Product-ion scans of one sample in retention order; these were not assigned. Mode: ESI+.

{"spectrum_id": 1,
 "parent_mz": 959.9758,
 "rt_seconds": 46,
 "data": {"107.962": 2817, "274.726": 1455, "365.091": 2019, "415.226": 1877, "517.996": 1643, "521.580": 2488, "550.837": 2301, "598.229": 1455, "701.915": 2159, "716.905": 1033, "783.010": 1361, "846.642": 2534, "847.604": 1597, "849.633": 1877, "853.123": 1033, "882.743": 1503, "957.990": 1643, "959.970": 10000}}

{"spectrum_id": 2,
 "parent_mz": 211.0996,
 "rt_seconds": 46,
 "data": {"84.960": 6280, "85.027": 6796, "97.027": 7178, "106.070": 7049, "126.000": 7178, "139.083": 7946, "161.028": 8462, "162.008": 6027, "167.010": 8204, "170.996": 7946, "175.038": 7436, "183.012": 8333, "189.050": 8715, "191.032": 10000, "191.110": 7178, "193.002": 7049, "200.041": 9355, "209.053": 9231}}

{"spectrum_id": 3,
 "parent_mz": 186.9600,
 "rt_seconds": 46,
 "data": {"87.101": 3103, "119.978": 6621, "128.966": 3518, "141.961": 6416, "144.932": 4070, "145.954": 4346, "146.995": 3171, "147.961": 4551, "151.081": 3862, "155.025": 3379, "161.965": 4482, "163.026": 3999, "163.942": 10000, "163.967": 3379, "168.106": 3586, "168.974": 2896, "169.083": 4207, "181.953": 3035}}

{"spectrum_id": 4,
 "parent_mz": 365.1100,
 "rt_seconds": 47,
 "data": {"140.991": 7926, "182.945": 5975, "184.967": 5285, "193.043": 6093, "193.082": 6663, "197.073": 5517, "203.049": 10000, "205.059": 4827, "206.867": 5629, "235.082": 7239, "253.019": 4941, "280.896": 5056, "282.068": 6892, "283.031": 8044, "318.153": 5517, "324.929": 4941, "329.032": 5171, "355.973": 7127}}

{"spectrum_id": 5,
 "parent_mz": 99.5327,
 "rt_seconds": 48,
 "data": {"79.007": 3154, "88.004": 5571, "88.022": 10000, "91.003": 2551, "91.028": 3826, "97.006": 4631}}

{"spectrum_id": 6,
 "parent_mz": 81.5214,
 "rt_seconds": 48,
 "data": {"79.018": 10000, "79.083": 1155, "79.522": 3511}}

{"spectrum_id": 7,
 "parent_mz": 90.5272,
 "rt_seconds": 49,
 "data": {"74.975": 3845, "79.018": 10000, "88.023": 7480, "88.886": 1119}}

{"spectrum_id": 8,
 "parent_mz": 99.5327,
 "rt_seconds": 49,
 "data": {"74.935": 2964, "79.015": 6743, "85.868": 2222, "88.023": 10000, "97.011": 6221, "97.029": 5630, "98.016": 4519}}

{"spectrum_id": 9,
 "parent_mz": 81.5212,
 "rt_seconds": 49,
 "data": {"79.018": 10000}}

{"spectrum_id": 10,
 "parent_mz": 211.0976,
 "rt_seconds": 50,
 "data": {"84.096": 6546, "85.029": 8092, "86.106": 7378, "102.971": 7616, "125.984": 10000, "126.040": 6308, "135.082": 6070, "153.052": 7616, "163.970": 5951, "167.069": 7141, "175.116": 5951, "181.089": 9286, "186.972": 5951, "188.090": 6427, "189.117": 6546, "191.035": 6070, "193.090": 7378, "205.085": 6189}}

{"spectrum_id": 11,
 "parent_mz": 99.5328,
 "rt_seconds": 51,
 "data": {"76.980": 5195, "79.000": 4331, "79.016": 10000, "87.006": 4568, "88.004": 3386, "88.023": 5039, "97.010": 4883, "97.032": 5903}}

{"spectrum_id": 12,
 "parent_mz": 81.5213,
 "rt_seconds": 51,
 "data": {"79.019": 10000}}

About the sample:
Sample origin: Homo sapiens
Instrument: maXis
Time: 4 months after first collection (Time2)
Method: maXis Impact, ESI positive
Extract: ethanol-water (1:1)
Material: phone surface swab
Title: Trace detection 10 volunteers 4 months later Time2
